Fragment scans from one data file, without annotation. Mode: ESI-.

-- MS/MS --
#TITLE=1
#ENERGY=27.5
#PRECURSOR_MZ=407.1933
idx mass/charge Int.
1 59.0126 9999
2 347.1719 3779
3 71.0127 2300
4 101.0234 1639
5 113.0236 1210
6 161.0451 1190
7 89.0234 1180
8 185.1182 1020
9 85.0284 960
10 73.0283 670

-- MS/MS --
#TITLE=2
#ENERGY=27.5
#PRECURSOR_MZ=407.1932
idx mass/charge Int.
1 59.0126 9999
2 347.1718 2729
3 185.1179 1520
4 71.0127 1330
5 161.0450 1230
6 101.0234 920
7 191.0558 820
8 113.0236 610
9 85.0285 570
10 73.0284 540

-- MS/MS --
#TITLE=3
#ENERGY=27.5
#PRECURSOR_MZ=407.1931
idx mass/charge Int.
1 59.0126 9999
2 347.1716 1960
3 115.0756 1820
4 71.0127 1780
5 161.0449 1770
6 145.0288 1590
7 185.1180 1260
8 101.0234 1220
9 113.0235 900
10 85.0284 850

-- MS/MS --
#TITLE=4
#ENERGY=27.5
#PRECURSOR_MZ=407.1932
idx mass/charge Int.
1 59.0126 9999
2 347.1717 4209
3 71.0127 2049
4 101.0234 1910
5 407.1936 1220
6 85.0285 1110
7 113.0236 1010
8 161.0449 940
9 89.0234 890
10 365.1824 830

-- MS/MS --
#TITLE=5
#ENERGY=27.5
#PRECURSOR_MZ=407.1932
idx mass/charge Int.
1 59.0127 9999
2 161.0450 5341
3 347.1719 3049
4 71.0127 2529
5 101.0235 1780
6 185.1179 1440
7 113.0236 1319
8 85.0284 1180
9 145.0290 980
10 73.0284 780

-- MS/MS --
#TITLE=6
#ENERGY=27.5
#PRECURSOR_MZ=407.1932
idx mass/charge Int.
1 59.0126 9999
2 347.1718 2729
3 185.1179 1520
4 71.0127 1330
5 161.0450 1230
6 101.0234 920
7 191.0558 820
8 113.0236 610
9 85.0285 570
10 73.0284 540

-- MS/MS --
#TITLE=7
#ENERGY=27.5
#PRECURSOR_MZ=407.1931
idx mass/charge Int.
1 59.0126 9999
2 347.1717 3081
3 89.0234 2959
4 71.0127 2469
5 101.0234 2010
6 119.0341 1529
7 113.0235 1410
8 161.0449 1319
9 179.0557 1050
10 145.0288 1030

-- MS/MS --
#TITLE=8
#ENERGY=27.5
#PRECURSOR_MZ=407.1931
idx mass/charge Int.
1 59.0126 9999
2 347.1717 7997
3 101.0234 4350
4 71.0127 3239
5 161.0451 2250
6 85.0284 1880
7 113.0235 1310
8 73.0283 1190
9 348.1753 860
10 407.1928 860

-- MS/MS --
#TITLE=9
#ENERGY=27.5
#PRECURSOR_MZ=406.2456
idx mass/charge Int.
1 61.9872 9999
2 59.0127 1789
3 87.0075 560
4 99.0443 350
5 135.0443 350
6 71.0126 310
7 347.1716 310
8 179.0341 290
9 191.0555 290
10 145.0286 280

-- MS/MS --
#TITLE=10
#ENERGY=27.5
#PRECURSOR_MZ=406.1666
idx mass/charge Int.
1 406.1664 9999
2 143.0457 9179
3 272.0896 7450
4 128.0347 6381
5 254.0788 6249
6 74.0236 3081
7 179.0459 2759
8 210.0886 2300
9 99.0555 2199
10 388.1557 1750

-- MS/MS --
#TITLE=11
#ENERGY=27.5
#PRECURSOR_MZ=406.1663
idx mass/charge Int.
1 143.0456 9999
2 128.0346 7148
3 406.1663 5087
4 272.0895 3401
5 74.0237 3149
6 254.0788 3049
7 99.0555 2959
8 179.0459 2130
9 133.0686 2020
10 210.0886 1800

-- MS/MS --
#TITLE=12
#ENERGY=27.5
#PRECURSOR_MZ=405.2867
idx mass/charge Int.
1 59.0127 9999
2 87.0077 350

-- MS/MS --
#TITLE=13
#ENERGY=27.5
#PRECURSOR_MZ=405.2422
idx mass/charge Int.
1 59.0126 9999
2 87.0077 7021
3 152.9951 6259
4 78.9579 2890
5 335.2238 1889
6 227.2019 1490
7 71.0125 1400
8 176.8410 1319
9 373.8858 1220
10 58.9888 1110

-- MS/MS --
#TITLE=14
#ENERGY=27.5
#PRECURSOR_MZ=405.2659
idx mass/charge Int.
1 87.0441 9999
2 405.2658 8940
3 289.2182 4379
4 121.0652 2990
5 290.2215 460
6 59.0126 430
7 271.2072 390
8 359.2596 360
9 83.0492 330
10 317.2138 330

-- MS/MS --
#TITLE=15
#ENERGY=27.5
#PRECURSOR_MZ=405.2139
idx mass/charge Int.
1 59.0126 9999

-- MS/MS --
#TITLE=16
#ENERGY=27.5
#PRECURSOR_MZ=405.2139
idx mass/charge Int.
1 59.0126 9999

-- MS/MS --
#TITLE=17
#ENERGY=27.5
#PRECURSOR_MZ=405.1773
idx mass/charge Int.
1 59.0126 9999
2 183.1022 6181
3 139.1121 630
4 184.1058 420
5 69.0334 320
6 113.0235 320
7 71.0127 310
8 101.0234 290
9 89.0233 250
10 225.1131 220

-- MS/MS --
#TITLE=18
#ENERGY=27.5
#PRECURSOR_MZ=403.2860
idx mass/charge Int.
1 403.2860 9999
2 101.0598 3359
3 83.0492 2199
4 319.2283 800
5 301.2180 650
6 69.0334 420
7 275.2390 270
8 320.2318 140
9 302.2219 100
10 99.0443 90

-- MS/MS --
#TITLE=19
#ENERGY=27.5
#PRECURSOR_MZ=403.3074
idx mass/charge Int.
1 59.0127 9999
2 343.2861 1100

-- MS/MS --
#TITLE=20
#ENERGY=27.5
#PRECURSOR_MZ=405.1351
idx mass/charge Int.
1 253.0470 9999
2 405.1337 5371
3 225.0518 4250
4 59.0127 2871
5 125.0350 2060
6 74.0237 1860
7 137.0714 1560
8 165.0664 1560
9 133.0686 1479
10 191.0570 1440

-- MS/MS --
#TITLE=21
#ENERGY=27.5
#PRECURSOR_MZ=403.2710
idx mass/charge Int.
1 59.0127 9999

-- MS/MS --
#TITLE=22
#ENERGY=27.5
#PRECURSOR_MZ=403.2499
idx mass/charge Int.
1 403.2472 9999
2 85.0284 6078
3 289.2179 4650
4 71.0491 1990
5 61.9872 1850
6 123.0808 1710
7 163.1125 1450
8 121.0651 1000
9 59.0126 930
10 317.2126 740

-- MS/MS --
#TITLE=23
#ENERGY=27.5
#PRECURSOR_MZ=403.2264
idx mass/charge Int.
1 59.0127 9999
2 87.0077 6879
3 161.0239 3889
4 99.0443 3701
5 61.9871 2839
6 152.9951 2529
7 85.0285 2469
8 67.0178 1960
9 101.0600 1700
10 133.0287 1680

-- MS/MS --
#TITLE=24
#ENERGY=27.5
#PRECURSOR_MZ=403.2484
idx mass/charge Int.
1 85.0284 9999
2 403.2473 8241
3 277.2542 5288
4 321.2443 3029
5 193.1595 1930
6 59.0127 900
7 87.0441 680
8 278.2575 680
9 177.1281 550
10 69.0334 440

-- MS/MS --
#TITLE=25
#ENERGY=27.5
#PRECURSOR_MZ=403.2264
idx mass/charge Int.
1 59.0127 9999
2 87.0079 6640
3 161.0237 3589
4 152.9950 3139
5 99.0443 1970
6 135.0442 1889
7 61.9870 1750
8 78.9580 1610
9 289.2185 1390
10 85.0282 1379

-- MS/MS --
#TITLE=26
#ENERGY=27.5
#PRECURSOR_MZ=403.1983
idx mass/charge Int.
1 59.0127 9999
2 329.2337 1410
3 69.9528 920
4 171.1024 400
5 87.0078 320
6 139.1125 230
7 228.2492 220

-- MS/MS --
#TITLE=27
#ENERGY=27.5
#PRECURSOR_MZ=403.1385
idx mass/charge Int.
1 109.0286 9999
2 59.0127 8837
3 367.1609 7231
4 403.1350 6830
5 191.0564 3239
6 71.0126 2890
7 101.0234 2700
8 89.0235 2539
9 125.0240 1980
10 113.0234 1560

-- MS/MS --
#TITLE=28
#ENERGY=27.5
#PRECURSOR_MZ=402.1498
idx mass/charge Int.
1 402.1496 9999
2 71.0127 9950
3 101.0235 7050
4 270.1071 6659
5 59.0127 4890
6 85.0285 4470
7 73.0284 4250
8 161.0451 3220
9 113.0236 3130
10 269.1037 2610

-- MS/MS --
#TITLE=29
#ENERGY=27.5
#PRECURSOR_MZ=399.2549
idx mass/charge Int.
1 99.0442 9999
2 399.2548 4340
3 299.2024 1280
4 100.0476 250

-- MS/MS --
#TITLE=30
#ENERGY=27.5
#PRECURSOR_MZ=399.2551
idx mass/charge Int.
1 99.0442 9999
2 399.2547 6840
3 299.2022 1839
4 100.0475 260
5 300.2051 220

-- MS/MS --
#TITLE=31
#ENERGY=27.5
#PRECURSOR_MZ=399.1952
idx mass/charge Int.
1 317.2129 9999
2 59.0127 5122
3 318.2168 1390
4 61.9869 1269
5 299.2038 810
6 75.0076 720
7 99.0440 600
8 71.0124 530
9 395.4876 510
10 172.0842 490

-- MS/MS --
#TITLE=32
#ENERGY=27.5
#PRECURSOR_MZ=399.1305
idx mass/charge Int.
1 161.0238 9999
2 399.1302 6791
3 133.0288 3020
4 281.0883 1680
5 113.0235 1210
6 135.0444 1020
7 71.0126 990
8 85.0284 950
9 59.0127 540
10 162.0272 500

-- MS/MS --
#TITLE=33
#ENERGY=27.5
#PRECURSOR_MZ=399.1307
idx mass/charge Int.
1 281.0884 9999
2 399.1305 7240
3 135.0445 6327
4 263.0779 4860
5 113.0236 4499
6 85.0285 3659
7 91.0544 3640
8 71.0127 2680
9 59.0127 2049
10 205.0717 1689

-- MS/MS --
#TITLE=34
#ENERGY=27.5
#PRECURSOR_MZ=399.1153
idx mass/charge Int.
1 219.0509 9999
2 87.0077 4619
3 85.0284 1060
4 59.0126 1020
5 129.0187 680
6 71.0127 660
7 97.0286 610
8 111.0080 550
9 89.0233 520
10 220.0547 480

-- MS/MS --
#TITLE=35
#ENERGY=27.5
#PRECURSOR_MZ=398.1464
idx mass/charge Int.
1 59.0127 9999
2 101.0235 390
3 68.9971 350
4 73.0284 350
5 71.0127 300

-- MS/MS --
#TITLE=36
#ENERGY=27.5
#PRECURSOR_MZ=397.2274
idx mass/charge Int.
1 397.2277 9999
2 96.9591 8847
3 143.1183 2771
4 130.0867 1870
5 79.9563 1120
6 122.9749 420
7 59.0126 280
8 95.9513 270
9 73.0398 210
10 353.3181 190

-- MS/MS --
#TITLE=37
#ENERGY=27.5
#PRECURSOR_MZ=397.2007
idx mass/charge Int.
1 315.1972 9999
2 397.2005 6528
3 59.0127 2060
4 111.0444 1330
5 316.2008 1250
6 203.1440 1080
7 233.1555 1060
8 271.2075 810
9 69.0334 230

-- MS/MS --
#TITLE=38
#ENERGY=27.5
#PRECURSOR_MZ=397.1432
idx mass/charge Int.
1 78.9580 9999
2 397.1432 6547
3 96.9687 6249
4 191.0557 350
5 59.0126 290
6 119.0494 280
7 149.0005 200

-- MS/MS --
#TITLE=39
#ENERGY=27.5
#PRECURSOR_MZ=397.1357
idx mass/charge Int.
1 59.0126 9999
2 397.1362 9428
3 71.0127 8871
4 89.0234 6801
5 101.0235 6630
6 113.0236 2890
7 119.0342 2490
8 125.0238 2040
9 235.0822 1990
10 97.0286 1860

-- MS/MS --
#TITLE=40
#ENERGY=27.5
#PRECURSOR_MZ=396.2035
idx mass/charge Int.
1 61.9872 9999
2 59.0126 2110
3 61.0168 320
4 60.0161 250
5 337.2403 210

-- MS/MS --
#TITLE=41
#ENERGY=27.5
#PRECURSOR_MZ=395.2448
idx mass/charge Int.
1 59.0127 9999
2 335.2229 250

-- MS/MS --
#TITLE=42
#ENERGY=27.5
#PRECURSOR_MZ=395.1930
idx mass/charge Int.
1 59.0126 9999
2 293.1615 1010
3 71.0127 440
4 335.1719 380
5 101.0234 290
6 161.0446 210

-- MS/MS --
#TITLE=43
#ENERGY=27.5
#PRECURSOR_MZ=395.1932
idx mass/charge Int.
1 59.0127 9999
2 293.1614 870
3 335.1720 390
4 101.0235 320
5 71.0127 300
6 191.0709 240

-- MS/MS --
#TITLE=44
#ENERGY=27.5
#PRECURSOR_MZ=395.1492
idx mass/charge Int.
1 233.0951 9999
2 78.9580 9540
3 96.9687 7948
4 234.0984 640
5 59.0126 390
6 249.0899 320
7 265.0858 310

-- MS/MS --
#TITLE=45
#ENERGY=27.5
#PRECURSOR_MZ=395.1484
idx mass/charge Int.
1 78.9579 9999
2 96.9686 7309
3 395.1483 4970
4 233.0950 1390
5 259.0229 1360
6 59.0126 220

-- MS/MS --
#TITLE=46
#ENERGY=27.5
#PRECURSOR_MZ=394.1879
idx mass/charge Int.
1 61.9872 9999

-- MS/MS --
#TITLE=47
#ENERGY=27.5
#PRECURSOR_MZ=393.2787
idx mass/charge Int.
1 315.7174 9999
2 300.6957 9369
3 66.0399 8354
4 66.8860 8139

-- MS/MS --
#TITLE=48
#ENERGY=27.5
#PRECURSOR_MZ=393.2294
idx mass/charge Int.
1 59.0126 9999

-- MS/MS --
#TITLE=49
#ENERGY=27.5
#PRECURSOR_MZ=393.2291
idx mass/charge Int.
1 59.0127 9999
2 333.2070 280
3 96.9592 200

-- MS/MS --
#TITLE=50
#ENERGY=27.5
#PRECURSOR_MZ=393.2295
idx mass/charge Int.
1 59.0127 9999
2 333.2091 200

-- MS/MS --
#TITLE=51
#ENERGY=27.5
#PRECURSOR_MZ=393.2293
idx mass/charge Int.
1 59.0127 9999
2 333.2083 430

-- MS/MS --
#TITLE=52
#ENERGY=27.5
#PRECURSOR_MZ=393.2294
idx mass/charge Int.
1 83.0492 9999
2 59.0126 430
3 393.2290 330
4 84.0524 250

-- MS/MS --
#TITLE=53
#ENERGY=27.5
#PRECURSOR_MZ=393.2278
idx mass/charge Int.
1 311.2234 9999
2 193.0844 8559
3 59.0126 5678
4 171.1023 5112
5 139.1121 4221
6 333.2068 1700
7 393.2233 1590
8 293.2132 1570
9 315.1950 1330
10 185.1183 1040

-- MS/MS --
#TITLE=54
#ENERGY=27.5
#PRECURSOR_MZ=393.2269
idx mass/charge Int.
1 311.2235 9999
2 59.0127 4499
3 171.1023 4050
4 315.1948 3091
5 333.2055 2871
6 207.1002 2440
7 139.1122 2209
8 193.0846 1070
9 377.1943 960
10 293.2128 940

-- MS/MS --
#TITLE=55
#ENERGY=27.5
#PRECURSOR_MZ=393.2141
idx mass/charge Int.
1 59.0126 9999
2 96.9591 200

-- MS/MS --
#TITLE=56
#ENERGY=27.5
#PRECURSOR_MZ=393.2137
idx mass/charge Int.
1 59.0126 9999

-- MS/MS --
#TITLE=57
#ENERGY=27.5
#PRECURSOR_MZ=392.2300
idx mass/charge Int.
1 61.9872 9999
2 59.0126 380

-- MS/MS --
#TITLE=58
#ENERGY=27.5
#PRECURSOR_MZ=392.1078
idx mass/charge Int.
1 59.0127 9999
2 87.0078 8188
3 111.0080 5468
4 147.0447 3711
5 148.0481 3210
6 69.0334 2981
7 392.1075 2571
8 141.0189 2510
9 97.0286 2330
10 201.0404 2120

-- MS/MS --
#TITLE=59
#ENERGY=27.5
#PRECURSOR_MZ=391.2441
idx mass/charge Int.
1 59.0126 9999
2 255.2330 2519
3 331.1766 730
4 152.9957 600
5 70.9655 550
6 78.9580 390
7 71.0127 370
8 89.0237 210
9 130.8652 210

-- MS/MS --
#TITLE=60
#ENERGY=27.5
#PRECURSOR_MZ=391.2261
idx mass/charge Int.
1 255.2334 9999
2 59.0127 3969
3 152.9952 1870
4 391.2272 1090
5 256.2368 840
6 78.9579 470
7 331.1765 280

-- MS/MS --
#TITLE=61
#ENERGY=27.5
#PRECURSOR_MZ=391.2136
idx mass/charge Int.
1 59.0126 9999
2 313.1813 300

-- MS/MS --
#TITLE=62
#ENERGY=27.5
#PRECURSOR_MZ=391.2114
idx mass/charge Int.
1 59.0127 9999
2 207.1002 7548
3 313.1792 7431
4 309.2079 7221
5 171.1023 6801
6 137.0965 3769
7 291.1978 2020
8 185.1181 1460
9 391.2061 1310
10 193.0842 1180

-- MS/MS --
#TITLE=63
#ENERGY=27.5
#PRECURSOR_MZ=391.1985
idx mass/charge Int.
1 59.0127 9999

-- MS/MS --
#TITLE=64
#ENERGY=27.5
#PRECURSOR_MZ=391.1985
idx mass/charge Int.
1 59.0126 9999
2 313.1809 220

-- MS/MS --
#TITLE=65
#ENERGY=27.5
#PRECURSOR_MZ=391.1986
idx mass/charge Int.
1 59.0127 9999
2 391.1975 730
3 101.0236 720
4 71.0127 690
5 331.1766 690
6 89.0234 590
7 57.0333 580
8 229.0508 540
9 99.0442 470
10 183.1024 430

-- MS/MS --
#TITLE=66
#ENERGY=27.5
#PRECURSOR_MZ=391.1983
idx mass/charge Int.
1 59.0126 9999
2 71.0127 1810
3 101.0235 1080
4 113.0236 980
5 89.0234 840
6 349.1878 840
7 73.0284 810
8 331.1770 740
9 161.0452 530
10 85.0284 500

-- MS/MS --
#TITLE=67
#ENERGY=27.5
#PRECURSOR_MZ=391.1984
idx mass/charge Int.
1 59.0127 9999
2 89.0234 1190
3 71.0127 720
4 119.0342 540
5 101.0234 420
6 179.0557 370
7 331.1768 370
8 113.0236 350
9 161.0451 210

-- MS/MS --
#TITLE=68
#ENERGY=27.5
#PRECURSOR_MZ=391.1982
idx mass/charge Int.
1 59.0126 9999
2 87.0077 330
3 161.0449 300
4 331.1765 260
5 71.0127 250

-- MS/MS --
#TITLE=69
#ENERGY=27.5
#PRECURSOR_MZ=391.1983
idx mass/charge Int.
1 59.0127 9999
2 71.0127 2020
3 101.0235 1520
4 89.0234 1340
5 73.0284 1110
6 349.1876 1020
7 113.0236 790
8 187.1338 560
9 85.0284 520
10 119.0342 500

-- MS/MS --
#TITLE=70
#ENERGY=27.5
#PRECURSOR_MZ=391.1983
idx mass/charge Int.
1 59.0126 9999
2 71.0127 2270
3 101.0235 2049
4 349.1874 1839
5 89.0234 1450
6 73.0284 1340
7 113.0236 1000
8 161.0450 910
9 85.0284 690
10 187.1336 630

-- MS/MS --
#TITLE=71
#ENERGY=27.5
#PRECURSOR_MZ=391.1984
idx mass/charge Int.
1 59.0127 9999
2 89.0234 510
3 71.0127 360
4 119.0343 250
5 101.0236 230

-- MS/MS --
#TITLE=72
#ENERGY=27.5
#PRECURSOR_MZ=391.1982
idx mass/charge Int.
1 59.0126 9999
2 87.0077 330
3 161.0449 300
4 331.1765 260
5 71.0127 250

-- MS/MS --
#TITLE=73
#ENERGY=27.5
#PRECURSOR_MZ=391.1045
idx mass/charge Int.
1 59.0127 9999
2 87.0078 8539
3 147.0447 5698
4 111.0080 5678
5 141.0189 3630
6 69.0335 3149
7 97.0286 2700
8 201.0405 2519
9 391.1049 1999
10 331.0833 1150

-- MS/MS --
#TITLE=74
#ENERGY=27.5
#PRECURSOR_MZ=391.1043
idx mass/charge Int.
1 101.0599 9999
2 59.0126 4770
3 121.0287 1899
4 61.9872 570
5 119.0493 520
6 269.0669 320
7 71.0127 280
8 102.0632 220

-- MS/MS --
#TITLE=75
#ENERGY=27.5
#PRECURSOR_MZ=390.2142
idx mass/charge Int.
1 61.9872 9999
2 59.0126 2110

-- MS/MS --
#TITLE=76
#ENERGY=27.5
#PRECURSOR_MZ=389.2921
idx mass/charge Int.
1 59.0127 9999

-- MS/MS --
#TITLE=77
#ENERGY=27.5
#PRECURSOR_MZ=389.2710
idx mass/charge Int.
1 87.0441 9999
2 389.2707 5058
3 301.2179 2771
4 59.0126 1319
5 302.2209 390
6 275.2385 330
7 88.0474 250
8 80.9641 210

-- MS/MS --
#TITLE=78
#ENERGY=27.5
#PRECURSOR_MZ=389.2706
idx mass/charge Int.
1 389.2706 9999
2 87.0441 5151
3 69.0334 930
4 301.2180 830
5 275.2384 540
6 319.2286 320
7 88.0473 120

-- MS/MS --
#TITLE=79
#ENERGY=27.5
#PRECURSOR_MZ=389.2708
idx mass/charge Int.
1 389.2705 9999
2 87.0441 4770
3 69.0334 1190
4 301.2180 900
5 275.2385 620
6 319.2288 410
7 88.0474 120
8 302.2214 110
9 59.0126 100

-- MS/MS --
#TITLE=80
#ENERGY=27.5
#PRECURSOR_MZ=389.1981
idx mass/charge Int.
1 59.0127 9999
2 329.1767 3859
3 285.1870 850
4 330.1795 470
5 125.0240 240
6 78.9582 200

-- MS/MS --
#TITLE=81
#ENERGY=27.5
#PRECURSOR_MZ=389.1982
idx mass/charge Int.
1 227.1290 9999
2 183.1388 8197
3 389.1982 3510
4 123.0809 2419
5 165.1281 2359
6 329.1769 1970
7 59.0126 1240
8 361.2029 860
9 228.1323 810
10 71.0491 670

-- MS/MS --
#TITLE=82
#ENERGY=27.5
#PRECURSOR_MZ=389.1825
idx mass/charge Int.
1 59.0126 9999
2 71.0127 1710
3 101.0235 1210
4 347.1719 1070
5 89.0234 960
6 329.1613 720
7 113.0236 700
8 85.0284 660
9 73.0284 640
10 185.1180 610

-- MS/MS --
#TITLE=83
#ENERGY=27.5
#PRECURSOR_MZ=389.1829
idx mass/charge Int.
1 59.0127 9999
2 347.1718 3620
3 71.0127 2140
4 101.0235 2030
5 329.1614 1350
6 89.0234 1010
7 85.0285 960
8 113.0235 900
9 73.0284 880
10 161.0449 630

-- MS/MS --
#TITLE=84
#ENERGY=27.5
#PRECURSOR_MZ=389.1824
idx mass/charge Int.
1 59.0126 9999
2 101.0235 2820
3 71.0127 2759
4 73.0284 2300
5 347.1717 2130
6 389.1825 1770
7 167.1073 1210
8 89.0234 1150
9 113.0235 1110
10 329.1617 980

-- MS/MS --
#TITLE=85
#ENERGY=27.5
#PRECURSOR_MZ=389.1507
idx mass/charge Int.
1 389.1510 9999
2 331.1921 3049
3 313.1815 2990
4 59.0126 2400
5 97.0285 2359
6 127.0758 950
7 205.0870 840
8 189.1285 820
9 185.0347 500
10 269.1916 440

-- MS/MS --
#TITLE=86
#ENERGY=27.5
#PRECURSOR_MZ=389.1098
idx mass/charge Int.
1 59.0126 9999
2 125.0237 2090
3 97.0285 220
4 60.0162 210

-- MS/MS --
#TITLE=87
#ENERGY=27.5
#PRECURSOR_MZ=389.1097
idx mass/charge Int.
1 59.0126 9999
2 125.0236 1920
3 191.0556 900
4 145.0612 370
5 97.0284 260
6 96.9686 250

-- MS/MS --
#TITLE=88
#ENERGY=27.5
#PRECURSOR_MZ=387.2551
idx mass/charge Int.
1 387.2549 9999
2 85.0284 5771
3 301.2179 2790
4 55.0177 690
5 302.2215 350
6 83.0491 320
7 86.0318 140

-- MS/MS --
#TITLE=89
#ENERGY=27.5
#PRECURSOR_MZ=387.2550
idx mass/charge Int.
1 387.2550 9999
2 85.0285 5019
3 55.0178 1810
4 301.2182 1739
5 83.0492 890
6 123.0808 320
7 302.2217 220
8 70.0682 120
9 69.0335 110

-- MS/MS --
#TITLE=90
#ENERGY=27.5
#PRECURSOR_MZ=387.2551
idx mass/charge Int.
1 85.0284 9999
2 387.2549 3401
3 301.2179 1560
4 59.0126 1040
5 343.2657 520
6 86.0316 260

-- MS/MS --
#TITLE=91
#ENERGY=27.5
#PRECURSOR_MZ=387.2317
idx mass/charge Int.
1 87.0441 9999
2 59.0126 2959
3 299.2016 1689
4 85.0283 860
5 82.1188 440
6 83.0488 410
7 89.0239 410
8 165.8017 390

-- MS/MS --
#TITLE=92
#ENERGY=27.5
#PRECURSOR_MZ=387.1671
idx mass/charge Int.
1 59.0127 9999
2 387.1670 9208
3 89.0234 2140
4 71.0127 1999
5 163.1124 1510
6 101.0235 1250
7 191.0560 1130
8 113.0236 900
9 119.0342 870
10 85.0285 600

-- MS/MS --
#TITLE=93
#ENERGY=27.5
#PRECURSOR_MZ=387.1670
idx mass/charge Int.
1 387.1668 9999
2 59.0126 9071
3 71.0127 1770
4 89.0234 1770
5 207.1023 1280
6 101.0235 1200
7 113.0236 660
8 119.0344 540
9 163.1124 540
10 85.0284 420

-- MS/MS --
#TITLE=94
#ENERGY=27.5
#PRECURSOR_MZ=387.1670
idx mass/charge Int.
1 387.1670 9999
2 59.0127 6528
3 163.1124 2771
4 71.0127 1379
5 89.0234 1360
6 101.0235 790
7 119.0342 500
8 113.0236 460
9 207.1025 390
10 85.0285 270

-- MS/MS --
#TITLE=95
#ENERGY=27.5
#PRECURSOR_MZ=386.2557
idx mass/charge Int.
1 74.0236 9999
2 386.2556 8232
3 345.2291 850
4 59.0127 810
5 72.0443 320
6 327.2177 240
7 99.0806 220

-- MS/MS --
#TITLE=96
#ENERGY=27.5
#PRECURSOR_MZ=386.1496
idx mass/charge Int.
1 78.9580 9999
2 96.9687 9628
3 233.0951 7939
4 125.0350 3650
5 249.0903 3249
6 152.0460 950
7 68.0130 740
8 234.0985 630
9 59.0127 620
10 191.0561 540

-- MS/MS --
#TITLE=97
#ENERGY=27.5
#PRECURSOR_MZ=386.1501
idx mass/charge Int.
1 78.9579 9999
2 96.9686 9730
3 233.0950 7529
4 125.0349 3711
5 249.0901 2719
6 152.0460 1030
7 234.0983 890
8 59.0126 880
9 68.0130 840
10 191.0562 700

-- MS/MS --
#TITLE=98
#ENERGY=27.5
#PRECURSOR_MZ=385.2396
idx mass/charge Int.
1 85.0285 9999
2 385.2394 3930
3 299.2022 1020
4 59.0127 380
5 86.0319 200

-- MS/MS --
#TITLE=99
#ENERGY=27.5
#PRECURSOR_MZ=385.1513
idx mass/charge Int.
1 59.0127 9999
2 78.9580 2030
3 96.9687 1800
4 233.0950 1429
5 125.0350 450
6 249.0900 400
7 191.0557 240
8 234.0991 200

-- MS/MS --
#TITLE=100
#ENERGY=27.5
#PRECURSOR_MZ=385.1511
idx mass/charge Int.
1 59.0126 9999
2 78.9579 620
3 233.0949 420
4 96.9686 360

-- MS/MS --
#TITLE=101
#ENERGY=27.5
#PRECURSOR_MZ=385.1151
idx mass/charge Int.
1 267.0728 9999
2 121.0287 8817
3 385.1149 7031
4 249.0619 3569
5 113.0237 2820
6 263.0777 2810
7 85.0284 2440
8 71.0127 1999
9 59.0126 1780
10 91.0543 1660

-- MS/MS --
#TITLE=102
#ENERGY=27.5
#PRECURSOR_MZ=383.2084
idx mass/charge Int.
1 383.2086 9999
2 339.2183 4489
3 321.2078 1500
4 145.0288 810
5 59.0127 610
6 340.2216 580
7 87.0442 410
8 99.0442 350
9 85.0283 290
10 81.0335 260

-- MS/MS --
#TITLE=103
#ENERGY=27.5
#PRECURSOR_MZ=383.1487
idx mass/charge Int.
1 191.0559 9999
2 383.1477 6518
3 59.0126 5717
4 295.1045 2810
5 129.0185 2600
6 61.9872 2030
7 96.9588 1970
8 85.0285 1760
9 101.0237 1730
10 70.9458 1639

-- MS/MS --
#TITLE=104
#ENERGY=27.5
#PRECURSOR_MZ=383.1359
idx mass/charge Int.
1 164.0475 9999
2 179.0711 9311
3 180.0745 500
4 165.0508 480
5 163.0395 230

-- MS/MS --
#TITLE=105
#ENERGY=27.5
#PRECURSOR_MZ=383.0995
idx mass/charge Int.
1 129.0186 9999
2 87.0077 4260
3 119.0494 3069
4 111.0079 2580
5 163.0396 1930
6 191.0559 1620
7 237.0616 1620
8 57.0334 1220
9 85.0284 1020
10 219.0513 860

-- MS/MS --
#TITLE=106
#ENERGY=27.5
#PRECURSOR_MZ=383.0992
idx mass/charge Int.
1 59.0126 9999
2 137.0238 1080
3 93.0337 470
4 281.0674 350

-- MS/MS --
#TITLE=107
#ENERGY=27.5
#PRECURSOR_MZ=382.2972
idx mass/charge Int.
1 59.0126 9999
2 69.6309 200

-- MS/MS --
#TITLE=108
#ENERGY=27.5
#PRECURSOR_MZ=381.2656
idx mass/charge Int.
1 59.0127 9999
2 217.0032 990
3 71.0128 210
4 174.9927 210

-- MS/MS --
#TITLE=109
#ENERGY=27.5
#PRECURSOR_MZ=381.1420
idx mass/charge Int.
1 159.0842 9999
2 91.0211 4289
3 93.0004 1920
4 74.9896 1629
5 161.0636 1110
6 160.0863 570

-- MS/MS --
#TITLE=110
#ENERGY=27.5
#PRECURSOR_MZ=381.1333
idx mass/charge Int.
1 59.0127 9999
2 183.1029 4878
3 337.2029 4346
4 71.0126 2110
5 191.0552 2099
6 61.9872 1961
7 85.0283 1821
8 57.0332 1695
9 381.1378 1637
10 69.0334 1534

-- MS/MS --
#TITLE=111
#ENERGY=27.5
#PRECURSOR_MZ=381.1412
idx mass/charge Int.
1 131.0707 9999
2 381.1405 6098
3 249.0621 4460
4 75.0077 3679
5 59.0127 2771
6 71.0127 2749
7 113.0236 2680
8 85.0285 2649
9 191.0562 1510
10 99.0078 1269

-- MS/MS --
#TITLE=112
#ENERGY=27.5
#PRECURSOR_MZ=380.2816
idx mass/charge Int.
1 59.0127 9999
2 217.0034 400

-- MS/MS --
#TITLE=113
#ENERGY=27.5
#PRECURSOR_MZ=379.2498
idx mass/charge Int.
1 59.0127 9999
2 319.2296 420

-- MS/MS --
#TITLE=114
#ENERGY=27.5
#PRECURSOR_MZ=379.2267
idx mass/charge Int.
1 96.9591 9999
2 59.0127 6210
3 102.9850 3510
4 341.2331 950
5 71.0126 900
6 87.0076 860
7 113.0234 760
8 152.9968 690
9 319.2283 660
10 83.0125 630

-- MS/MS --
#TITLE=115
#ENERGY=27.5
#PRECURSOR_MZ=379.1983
idx mass/charge Int.
1 59.0126 9999

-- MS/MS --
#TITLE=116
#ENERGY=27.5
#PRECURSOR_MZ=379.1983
idx mass/charge Int.
1 59.0126 9999
2 69.3114 230

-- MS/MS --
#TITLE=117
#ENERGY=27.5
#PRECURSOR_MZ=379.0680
idx mass/charge Int.
1 69.0334 9999
2 185.0089 4130
3 99.0078 2561
4 97.0285 1960
5 141.0187 780
6 134.0365 640
7 59.0126 570
8 193.0504 480
9 55.0178 400
10 379.0682 390

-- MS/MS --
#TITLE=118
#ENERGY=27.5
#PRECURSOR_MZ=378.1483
idx mass/charge Int.
1 233.0950 9999
2 78.9579 8539
3 96.9687 6327
4 234.0978 970
5 144.0448 950
6 59.0127 760
7 249.0895 310

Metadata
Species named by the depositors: Solidago canadensis
MS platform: Q Exactive
Dataset: Reference metabolome of Solidago canadensis, several tissues, redundant spectra removed
